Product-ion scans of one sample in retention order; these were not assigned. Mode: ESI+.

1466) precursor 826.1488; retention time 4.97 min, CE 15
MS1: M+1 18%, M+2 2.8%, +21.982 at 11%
# MINOR (0-15%)
99.0553 137.0653 159.0591 216.0908 261.1265 320.1536 410.0255 430.0384
# MAJOR (15-100%)
136.0618 317.1522 318.1555 319.1513 428.0363 429.0403 826.1486

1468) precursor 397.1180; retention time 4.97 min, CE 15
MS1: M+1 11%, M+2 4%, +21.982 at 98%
# MAJOR (15-100%)
99.0575 116.0361 132.0471 222.0512 264.8379 364.0572

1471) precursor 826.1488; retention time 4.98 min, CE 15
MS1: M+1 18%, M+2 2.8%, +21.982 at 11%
# MINOR (0-15%)
99.0550 136.0618 159.0595 161.0549 215.0852 320.1562 429.0374 430.0369
# MAJOR (15-100%)
317.1529 318.1560 319.1513 428.0372 826.1484

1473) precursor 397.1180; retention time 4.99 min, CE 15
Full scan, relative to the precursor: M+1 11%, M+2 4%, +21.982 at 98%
# MAJOR (15-100%)
124.0777 175.8212 198.0907 243.1168 244.1176 264.0584 304.9874 318.7570

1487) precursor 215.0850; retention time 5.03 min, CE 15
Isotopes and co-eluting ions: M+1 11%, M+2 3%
# MAJOR (15-100%)
50.9032 70.8805 101.0364 101.0463 102.8864 118.8902 128.0184 131.9093 132.0506 132.0708 137.0626 142.0586 170.0881 170.9341 171.8885 189.7847 190.0500 204.1220

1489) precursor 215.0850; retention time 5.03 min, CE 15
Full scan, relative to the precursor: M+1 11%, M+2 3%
# MAJOR (15-100%)
99.0537 103.3892 109.9600 164.2479 164.2894

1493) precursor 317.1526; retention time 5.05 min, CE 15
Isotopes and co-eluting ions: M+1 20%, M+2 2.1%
# MINOR (0-15%)
96.0806 229.0635 298.3737 306.1593
# MAJOR (15-100%)
72.0469 99.0542 113.0576 114.0397 125.0715 154.1214 159.0578 188.0814 228.1760 237.8739 261.1253 282.7371 311.2513 317.1513

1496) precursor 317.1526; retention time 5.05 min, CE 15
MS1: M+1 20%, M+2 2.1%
# MINOR (0-15%)
78.0365 100.0573 174.8792
# MAJOR (15-100%)
61.8924 70.0291 72.0431 88.0220 99.0561 117.0376 124.0729 132.0460 144.0903 179.0877 205.0974 243.1137 263.1277 296.9747 317.1523

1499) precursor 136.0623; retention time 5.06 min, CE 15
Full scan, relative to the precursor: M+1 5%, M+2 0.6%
# MAJOR (15-100%)
69.0725 77.9622 83.0106 90.1222 92.9690 98.0562 98.9754 111.0232 119.0345 120.9450 122.0266 129.9247 132.0606 133.8300

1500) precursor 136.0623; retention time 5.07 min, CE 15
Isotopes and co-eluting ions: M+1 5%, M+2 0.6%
# MAJOR (15-100%)
59.3954 87.9387 88.1649 89.9532 120.0325

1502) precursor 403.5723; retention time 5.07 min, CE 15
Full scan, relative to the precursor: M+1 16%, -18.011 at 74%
# MAJOR (15-100%)
135.1619 158.1409 158.8883 163.7967 168.9603 184.2024 233.0522 269.0471 270.9549 278.0986 286.0845 292.9034 297.8931 300.1458 333.9752 365.8960 375.7055 378.8766

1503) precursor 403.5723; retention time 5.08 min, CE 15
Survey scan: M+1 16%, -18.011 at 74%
# MAJOR (15-100%)
77.0405 102.0384 126.0722 136.0620 184.0991 186.0758 218.7482 231.8944 261.1264 263.1113 298.0642 310.9930 325.8588 347.8744 349.7281 363.0082 367.4021 381.2967

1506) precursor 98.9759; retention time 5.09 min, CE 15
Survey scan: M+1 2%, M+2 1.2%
# MAJOR (15-100%)
53.9579 55.0000 55.0155 59.0036 70.0183 74.9412 77.0611 79.9867 82.0971

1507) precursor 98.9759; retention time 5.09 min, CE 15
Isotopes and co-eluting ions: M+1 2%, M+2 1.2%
# MAJOR (15-100%)
54.2381

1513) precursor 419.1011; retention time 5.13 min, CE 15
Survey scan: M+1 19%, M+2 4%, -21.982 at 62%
# MINOR (0-15%)
120.9572 234.8423 295.0064
# MAJOR (15-100%)
136.0615 136.0666 157.0485 159.0609 159.1374 227.0833 227.0878 250.8842 321.1197

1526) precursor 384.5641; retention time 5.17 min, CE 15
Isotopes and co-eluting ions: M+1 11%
# MINOR (0-15%)
120.9518 137.0635 140.0446 214.0750 235.9896 248.8516 279.7592 290.7697 302.8452 318.9067
# MAJOR (15-100%)
136.0618 261.1246 274.1611 337.1201

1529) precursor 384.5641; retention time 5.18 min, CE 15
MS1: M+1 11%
# MINOR (0-15%)
124.0752 184.0971 228.1463 262.1315 341.1707 376.6991
# MAJOR (15-100%)
132.0482 136.0626 176.9931

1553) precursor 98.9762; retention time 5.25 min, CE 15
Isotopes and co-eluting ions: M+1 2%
# MAJOR (15-100%)
53.3281 54.3413 62.9316 64.0713 72.3472 79.6308 85.1771 87.4025 95.6242

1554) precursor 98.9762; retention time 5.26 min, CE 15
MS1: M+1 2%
# MAJOR (15-100%)
80.3213 81.2169

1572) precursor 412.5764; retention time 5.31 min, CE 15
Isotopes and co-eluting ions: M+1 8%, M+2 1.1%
# MINOR (0-15%)
97.0291 98.9838 99.0557 106.9688 114.0916 117.0389 123.8476 192.0478 195.0805 215.0835 281.8190 303.1899 317.1550 323.0873 340.0123 407.9603
# MAJOR (15-100%)
136.0615 261.1252

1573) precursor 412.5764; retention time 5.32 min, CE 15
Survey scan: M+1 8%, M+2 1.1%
# MINOR (0-15%)
72.0453 119.0337 132.0507 137.0625 137.0816 142.0894 149.0736 159.0612 169.1574 175.0533 184.1001 261.1292 317.1482 317.1545 392.8678
# MAJOR (15-100%)
136.0617

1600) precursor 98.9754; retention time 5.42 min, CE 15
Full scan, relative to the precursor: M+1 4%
# MAJOR (15-100%)
61.2463 72.3927 76.1852 76.8394 82.8513 88.9207 89.7933

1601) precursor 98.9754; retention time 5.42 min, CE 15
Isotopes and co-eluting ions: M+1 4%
# MINOR (0-15%)
61.2696
# MAJOR (15-100%)
55.9965 74.1652

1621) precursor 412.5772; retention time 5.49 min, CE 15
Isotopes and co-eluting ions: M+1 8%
# MINOR (0-15%)
72.0432 88.0199 142.0847 159.0597 175.0517 213.8464 215.0821 216.0255 243.1113 261.1232 261.1286 313.0531 317.1554 330.0611 340.1199 410.0223
# MAJOR (15-100%)
119.0369 136.0619

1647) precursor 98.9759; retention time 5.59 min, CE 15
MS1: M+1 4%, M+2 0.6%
# MAJOR (15-100%)
60.4883 61.6763 62.2406 68.9317 94.1202

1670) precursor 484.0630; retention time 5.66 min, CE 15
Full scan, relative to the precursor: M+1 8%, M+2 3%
# MINOR (0-15%)
340.6512 403.8980
# MAJOR (15-100%)
97.0303 98.0323 136.0625 141.1340 285.1477 319.9796 327.0551 329.7712

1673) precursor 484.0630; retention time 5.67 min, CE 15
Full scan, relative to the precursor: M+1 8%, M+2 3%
# MINOR (0-15%)
79.0545 119.0392 303.7944 340.8218 345.8514
# MAJOR (15-100%)
97.0300 136.0609 136.0659 226.9978 252.7885 404.1191 432.6615

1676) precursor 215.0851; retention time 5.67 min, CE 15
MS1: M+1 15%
# MAJOR (15-100%)
132.0476 161.6093 193.7521 201.0505

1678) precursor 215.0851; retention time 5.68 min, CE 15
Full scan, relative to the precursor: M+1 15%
# MAJOR (15-100%)
168.8760

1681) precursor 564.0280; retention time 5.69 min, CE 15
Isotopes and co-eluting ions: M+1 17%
# MINOR (0-15%)
137.0636 176.2136 367.3478 368.9995 389.9102 436.6554 550.1089 564.0319
# MAJOR (15-100%)
136.0617 219.2449 278.2450 322.9038 353.1227 358.1413 469.1902 491.0229 515.7968 557.7067

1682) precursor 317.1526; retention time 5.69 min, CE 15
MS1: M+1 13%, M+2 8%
# MAJOR (15-100%)
70.0656 125.0363 125.0717 128.9547 132.0492 142.0872 236.9321 249.0251 317.1572

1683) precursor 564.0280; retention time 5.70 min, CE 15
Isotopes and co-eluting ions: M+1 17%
# MINOR (0-15%)
137.0601 137.9221 153.0559 176.9952 195.7766 219.2075 262.2434 263.7116 382.1150 388.1385 469.2357 477.2943 484.9603
# MAJOR (15-100%)
97.0303 136.0590 136.0638

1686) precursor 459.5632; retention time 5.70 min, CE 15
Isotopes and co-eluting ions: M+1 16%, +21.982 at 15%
# MINOR (0-15%)
113.0922 135.9650 136.9316 220.9835 227.0033 253.8683 272.7336 324.6959 335.1926 335.7790 379.0363 394.7315 404.7764 416.8185
# MAJOR (15-100%)
79.9938 136.0612 328.8205 428.0437

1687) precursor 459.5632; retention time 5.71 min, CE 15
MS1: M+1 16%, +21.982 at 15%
# MINOR (0-15%)
97.0303 119.0351 235.1471 296.1210 312.9691 318.9570 334.0368 342.8678 397.0549
# MAJOR (15-100%)
136.0625 136.9324 142.8959 152.8721 178.0539 192.9581 216.8971 296.3029 414.9846

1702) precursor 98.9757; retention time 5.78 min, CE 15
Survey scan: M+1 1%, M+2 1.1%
# MAJOR (15-100%)
94.0155

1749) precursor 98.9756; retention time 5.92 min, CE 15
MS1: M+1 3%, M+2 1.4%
# MAJOR (15-100%)
51.9572 55.0305 58.9811 85.9431 87.0143

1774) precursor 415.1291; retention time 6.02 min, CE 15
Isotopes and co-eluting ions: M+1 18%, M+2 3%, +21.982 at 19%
# MINOR (0-15%)
72.0446 113.0631 114.0400 124.0777 124.0821 184.0984 215.0850 244.1204 262.1326 264.1288 314.0814 318.1429 334.3959 358.9302
# MAJOR (15-100%)
261.1266 317.1528 318.1507 318.1623

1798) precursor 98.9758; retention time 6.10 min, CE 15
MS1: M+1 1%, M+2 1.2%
# MAJOR (15-100%)
57.0615 82.7697 95.3124 96.0682

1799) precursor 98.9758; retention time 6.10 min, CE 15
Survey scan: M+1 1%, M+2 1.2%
# MAJOR (15-100%)
83.8690 96.6625

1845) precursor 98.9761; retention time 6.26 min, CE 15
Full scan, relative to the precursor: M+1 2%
# MAJOR (15-100%)
51.6065 61.9562 65.6825 77.7348 79.7438 80.0003 89.6787

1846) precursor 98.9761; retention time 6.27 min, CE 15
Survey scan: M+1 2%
# MAJOR (15-100%)
58.9556

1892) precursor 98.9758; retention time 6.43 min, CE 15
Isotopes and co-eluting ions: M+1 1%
# MAJOR (15-100%)
62.5929 87.9563

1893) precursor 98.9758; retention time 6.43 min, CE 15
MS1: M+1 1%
# MAJOR (15-100%)
90.8629

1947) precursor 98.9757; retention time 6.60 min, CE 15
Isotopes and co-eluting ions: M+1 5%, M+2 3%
# MAJOR (15-100%)
68.3568 68.3655 68.3866 71.0326

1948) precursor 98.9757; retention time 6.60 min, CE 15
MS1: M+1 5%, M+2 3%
# MAJOR (15-100%)
50.8710

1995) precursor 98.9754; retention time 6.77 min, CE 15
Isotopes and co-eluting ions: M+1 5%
# MAJOR (15-100%)
51.3895 54.1910 59.3893 61.0258 70.6858 71.1982 72.0751 88.4637

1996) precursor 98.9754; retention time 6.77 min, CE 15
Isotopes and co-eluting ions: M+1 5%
# MAJOR (15-100%)
69.2112

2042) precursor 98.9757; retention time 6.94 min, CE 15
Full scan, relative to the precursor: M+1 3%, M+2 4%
# MAJOR (15-100%)
60.9677 67.4446 88.2830

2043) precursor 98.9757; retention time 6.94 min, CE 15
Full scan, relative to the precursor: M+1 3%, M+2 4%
# MAJOR (15-100%)
64.4146 88.0521

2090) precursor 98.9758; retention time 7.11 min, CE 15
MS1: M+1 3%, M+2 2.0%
# MAJOR (15-100%)
55.2988 56.3914 58.4228 64.0799 68.8835 71.6889 74.5034 77.7634 81.5295 90.0537 90.2259

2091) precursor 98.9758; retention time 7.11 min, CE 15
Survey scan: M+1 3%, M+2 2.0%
# MAJOR (15-100%)
79.8126

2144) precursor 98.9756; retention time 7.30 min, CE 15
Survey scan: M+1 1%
# MAJOR (15-100%)
62.9869 64.8927 76.9848 78.0330 80.0528

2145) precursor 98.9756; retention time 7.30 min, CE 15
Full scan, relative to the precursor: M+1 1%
# MAJOR (15-100%)
73.0684

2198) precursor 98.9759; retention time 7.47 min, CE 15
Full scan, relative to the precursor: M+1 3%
# MAJOR (15-100%)
58.0695 62.0411 68.0805 92.0401 96.0304

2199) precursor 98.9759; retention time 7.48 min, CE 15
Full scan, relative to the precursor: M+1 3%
# MAJOR (15-100%)
54.6106 57.4615 67.3166 88.7107 88.8254 91.2290

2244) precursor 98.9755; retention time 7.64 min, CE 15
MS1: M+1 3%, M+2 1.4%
# MAJOR (15-100%)
55.8984 56.0652 63.0475 64.0355 70.0915 86.8850 93.0947

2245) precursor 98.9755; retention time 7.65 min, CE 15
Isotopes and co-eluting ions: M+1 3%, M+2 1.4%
# MINOR (0-15%)
64.7553
# MAJOR (15-100%)
50.0340 51.8737 60.0043

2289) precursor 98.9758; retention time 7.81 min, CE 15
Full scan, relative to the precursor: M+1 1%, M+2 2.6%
# MINOR (0-15%)
86.0325
# MAJOR (15-100%)
62.0831 63.8929 81.0548 84.9467 90.0040

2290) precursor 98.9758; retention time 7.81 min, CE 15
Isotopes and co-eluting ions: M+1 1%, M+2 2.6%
# MAJOR (15-100%)
80.1910 89.7348

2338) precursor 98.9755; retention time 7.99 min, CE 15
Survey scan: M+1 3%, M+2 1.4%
# MAJOR (15-100%)
60.9423 81.9969 88.9360 91.0249 96.0083

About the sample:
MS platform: Waters SYNAPT G2-S
